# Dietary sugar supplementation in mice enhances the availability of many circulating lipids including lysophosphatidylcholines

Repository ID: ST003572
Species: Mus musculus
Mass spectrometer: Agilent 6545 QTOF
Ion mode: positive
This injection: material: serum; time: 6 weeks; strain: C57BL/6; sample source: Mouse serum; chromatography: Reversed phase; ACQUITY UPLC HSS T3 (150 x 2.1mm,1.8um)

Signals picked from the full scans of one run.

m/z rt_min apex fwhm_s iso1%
742.6 10.60 7.1e2 6 -
354.3 10.60 4.6e2 5 -
726.0 10.61 4.3e2 3 -
563.6 10.61 4.2e2 5 -
593.9 10.61 4.0e2 7 -
660.0 10.61 1.6e3 8 -
848.5 10.61 4.0e2 25 -
1012.7 10.61 3.9e2 12 -
792.8 10.62 7.1e2 15 -
430.4 10.62 5.3e2 7 -
214.9 10.62 4.4e2 14 -
748.8 10.63 5.7e2 5 -
579.0 10.63 5.3e2 14 -
305.3 10.63 3.2e2 4 -
716.4 10.64 3.3e2 22 -
302.2 10.65 4.6e2 5 -
304.3 10.65 1.4e3 5 -
1138.9 10.65 6.8e2 12 -
408.3 10.65 5.8e2 7 -
456.8 10.65 3.9e2 16 -
892.5 10.65 3.0e2 15 -
423.3 10.68 2.0e3 4 32
383.4 10.68 1.6e3 4 33
1137.9 10.69 1.8e3 12 -
365.3 10.69 5.8e2 3 -
568.9 10.70 5.4e2 12 -
569.4 10.71 3.7e2 8 -
638.0 10.73 1.6e3 7 -
458.4 10.73 5.2e2 4 -
698.5 10.74 7.0e2 6 -
632.8 10.74 3.4e2 10 -
748.8 10.75 4.3e2 8 -
527.4 10.76 4.0e2 9 -
616.0 10.80 1.9e3 7 -
703.5 10.81 4.0e2 15 -
682.8 10.81 3.9e2 20 -
214.9 10.81 3.9e2 4 -
571.9 10.81 3.4e2 3 -
456.8 10.81 3.4e2 8 -
412.9 10.81 3.2e2 12 -
505.4 10.82 4.6e2 18 -
484.4 10.82 4.4e2 13 -
236.9 10.82 3.1e2 8 -
682.0 10.84 3.8e2 10 -
473.4 10.84 3.3e2 15 -
654.5 10.89 9.6e2 6 40
593.9 10.90 1.9e3 7 -
748.8 10.90 4.1e2 11 -
1168.9 10.92 4.8e2 6 -
214.9 10.94 3.0e2 6 -
792.8 10.95 5.6e2 7 -
760.5 10.98 4.7e2 164 -
571.9 10.99 1.7e3 7 -
946.8 10.99 3.4e2 15 -
470.4 11.00 9.8e2 6 -
704.5 11.00 3.7e2 21 -
892.5 11.00 3.2e2 5 -
456.8 11.01 3.4e2 13 -
1124.8 11.02 4.9e2 6 95
298.3 11.03 2.0e3 6 22
610.5 11.04 6.9e2 7 -
748.8 11.04 3.7e2 4 -
858.7 11.05 3.4e2 17 -
632.8 11.05 3.4e2 5 -
848.5 11.07 3.5e2 25 -
1195.9 11.09 1.5e3 12 35
608.0 11.09 6.9e2 13 -
549.9 11.09 1.5e3 7 -
319.3 11.09 5.9e2 5 -
598.0 11.09 4.9e2 11 -
412.9 11.09 3.4e2 11 -
473.4 11.10 3.0e2 5 -
214.9 11.11 4.4e2 10 -
703.5 11.11 4.0e2 5 -
1080.8 11.12 6.5e2 7 60
598.5 11.12 4.3e2 7 -
412.5 11.12 3.6e2 10 -
505.4 11.13 3.2e2 9 -
550.4 11.14 7.2e2 8 -
860.7 11.14 3.4e2 12 -
716.4 11.14 3.3e2 3 -
990.7 11.14 3.9e2 23 -
224.9 11.14 3.1e2 7 -
703.5 11.15 4.9e2 10 -
748.8 11.16 4.8e2 13 -
628.2 11.17 4.5e2 4 62
1012.7 11.19 3.1e2 13 -
792.8 11.19 5.1e2 14 -
654.8 11.19 3.4e2 6 -
527.4 11.20 2.0e3 6 -
527.9 11.22 1.4e3 6 -
1036.8 11.22 8.1e2 7 73
368.4 11.22 3.6e2 3 -
880.7 11.22 3.0e2 6 -
582.5 11.23 5.6e2 6 -
484.4 11.23 3.8e2 9 -
224.9 11.23 3.3e2 4 -
716.4 11.24 3.5e2 8 -
566.5 11.24 3.0e2 4 -
723.6 11.24 6.1e2 6 -
528.4 11.25 6.1e2 12 -
401.3 11.26 5.2e2 9 -
362.3 11.26 3.4e2 6 -
816.6 11.28 3.2e2 3 -
283.3 11.29 9.4e2 3 -
992.7 11.33 8.0e2 7 73
505.4 11.33 1.4e3 9 24
505.9 11.34 7.7e2 7 -
340.4 11.35 6.3e2 16 -
549.9 11.37 3.8e2 12 -
681.5 11.39 3.5e2 10 -
858.7 11.39 3.1e2 13 -
748.8 11.40 4.1e2 6 -
968.8 11.41 3.1e2 10 -
792.8 11.42 6.2e2 41 -
848.5 11.43 3.5e2 16 -
412.9 11.43 3.4e2 4 -
527.9 11.43 3.2e2 4 -
948.7 11.44 1.2e3 7 59
660.5 11.44 5.2e2 41 -
214.9 11.44 3.7e2 9 -
483.4 11.45 1.1e3 7 50
637.0 11.45 1.1e3 11 -
483.9 11.46 5.4e2 8 -
571.9 11.46 4.1e2 8 -
610.8 11.46 3.2e2 6 -
638.8 11.47 8.6e2 234 -
440.5 11.47 6.7e2 13 -
858.7 11.47 4.0e2 30 -
627.0 11.48 4.9e2 10 -
804.5 11.48 4.1e2 18 -
1252.9 11.48 1.7e3 12 63
892.5 11.49 3.4e2 11 -
704.5 11.49 3.3e2 11 -
461.3 11.51 4.1e2 4 -
748.8 11.51 3.7e2 8 -
440.5 11.52 8.3e2 6 -
638.0 11.52 3.5e2 9 -
439.3 11.54 3.8e2 3 -
540.5 11.55 7.6e2 7 -
456.4 11.55 5.4e2 5 -
412.9 11.55 3.8e2 6 -
224.9 11.55 3.7e2 8 -
526.4 11.56 1.4e3 7 36
461.4 11.57 7.3e2 6 -
904.7 11.58 1.6e3 5 51
392.3 11.58 3.9e2 5 -
880.7 11.58 3.4e2 9 -
458.4 11.58 1.8e3 6 37
760.5 11.58 3.8e2 45 -
413.3 11.61 1.5e3 7 40
283.3 11.61 1.1e3 21 -
429.2 11.61 3.4e2 3 -
772.6 11.61 3.1e2 10 -
478.4 11.62 1.7e3 6 32
391.3 11.62 1.4e3 6 -
492.4 11.62 5.6e2 5 -
990.7 11.62 3.3e2 23 -
804.5 11.63 4.0e2 30 -
214.9 11.63 3.1e2 8 -
632.8 11.67 3.4e2 7 -
860.7 11.67 1.6e3 7 -
748.8 11.68 3.8e2 14 -
593.9 11.68 3.2e2 4 -
716.4 11.69 3.4e2 37 -
861.7 11.70 7.7e2 7 -
324.3 11.71 4.6e2 7 -
236.9 11.71 3.4e2 6 -
412.9 11.73 3.5e2 3 -
439.4 11.73 3.0e2 2 -
549.4 11.76 4.7e2 12 -
946.8 11.76 3.2e2 5 -
1313.0 11.77 4.7e2 10 -
848.5 11.78 3.8e2 10 -
505.4 11.80 3.4e2 7 -
836.8 11.81 4.5e2 229 -
968.8 11.81 3.3e2 15 -
1312.0 11.82 8.1e2 12 -
259.2 11.82 3.8e2 5 -
880.7 11.82 3.4e2 11 -
659.5 11.82 3.4e2 4 -
816.6 11.82 1.8e3 6 43
283.3 11.82 1.3e3 20 -
536.4 11.82 6.0e2 5 -
236.9 11.82 3.1e2 6 -
458.4 11.83 1.6e3 6 35
434.8 11.83 4.0e2 14 -
388.3 11.84 4.6e2 5 -
660.8 11.85 6.9e2 26 -
409.3 11.85 5.5e2 6 -
1311.0 11.86 1.2e3 11 -
354.3 11.86 5.7e2 6 -
472.4 11.86 5.1e2 8 -
527.4 11.87 3.1e2 4 -
336.3 11.88 9.1e2 10 -
748.8 11.91 3.2e2 4 -
527.4 11.93 3.6e2 5 -
637.5 11.93 3.4e2 9 -
412.9 11.94 3.3e2 16 -
792.8 11.95 4.6e2 6 -
